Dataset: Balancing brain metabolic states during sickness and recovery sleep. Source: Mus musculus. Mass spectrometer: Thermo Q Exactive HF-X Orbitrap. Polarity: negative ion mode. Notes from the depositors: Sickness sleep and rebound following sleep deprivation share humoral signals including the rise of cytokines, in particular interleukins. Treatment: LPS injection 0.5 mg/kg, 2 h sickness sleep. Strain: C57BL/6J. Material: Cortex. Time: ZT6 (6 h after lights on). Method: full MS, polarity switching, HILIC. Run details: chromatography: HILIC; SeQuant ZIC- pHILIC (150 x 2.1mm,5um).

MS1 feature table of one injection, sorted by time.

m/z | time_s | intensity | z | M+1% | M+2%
91.0220 | 964 | 4.5e6 | - | - | -
93.0345 | 964 | 3.5e6 | - | - | -
355.8725 | 964 | 1.5e6 | - | - | -
434.8361 | 964 | 9.3e5 | - | - | -
487.8184 | 964 | 8.1e5 | - | - | -
628.7706 | 964 | 6.9e5 | - | - | -
620.7833 | 964 | 6.6e5 | - | - | -
673.7656 | 964 | 5.9e5 | - | - | -
593.7829 | 964 | 5.3e5 | - | - | -
567.8013 | 964 | 5.2e5 | - | - | -
699.7473 | 964 | 4.9e5 | - | - | -
640.7794 | 964 | 4.3e5 | - | - | -
646.7651 | 964 | 4.2e5 | - | - | -
461.8370 | 964 | 4.0e5 | - | - | -
666.7620 | 964 | 3.9e5 | - | - | -
540.8004 | 964 | 3.8e5 | - | - | -
613.7789 | 964 | 3.7e5 | - | - | -
507.8145 | 964 | 3.6e5 | - | - | -
529.8096 | 964 | 3.2e5 | - | - | -
560.7971 | 964 | 2.7e5 | - | - | -
115.0763 | 965 | 4.2e6 | - | - | -
178.9339 | 965 | 4.0e6 | - | - | -
101.0607 | 965 | 3.9e6 | - | - | -
138.0195 | 965 | 3.4e6 | - | - | -
408.8545 | 965 | 1.9e6 | - | - | -
456.8342 | 965 | 1.6e6 | - | - | -
375.8687 | 965 | 1.5e6 | - | - | -
212.9123 | 965 | 1.4e6 | - | - | -
454.8324 | 965 | 8.9e5 | - | - | -
522.8060 | 965 | 8.9e5 | - | - | -
401.8503 | 965 | 7.9e5 | - | - | -
381.8541 | 965 | 7.2e5 | - | - | -
486.8154 | 965 | 4.6e5 | - | - | -
552.7874 | 965 | 3.8e5 | - | - | -
562.7985 | 965 | 3.6e5 | - | - | -
734.7353 | 965 | 3.3e5 | - | - | -
500.8236 | 965 | 3.2e5 | - | - | -
407.8355 | 965 | 2.8e5 | - | - | -
416.8416 | 966 | 4.1e6 | - | - | -
350.8698 | 966 | 3.7e6 | - | - | -
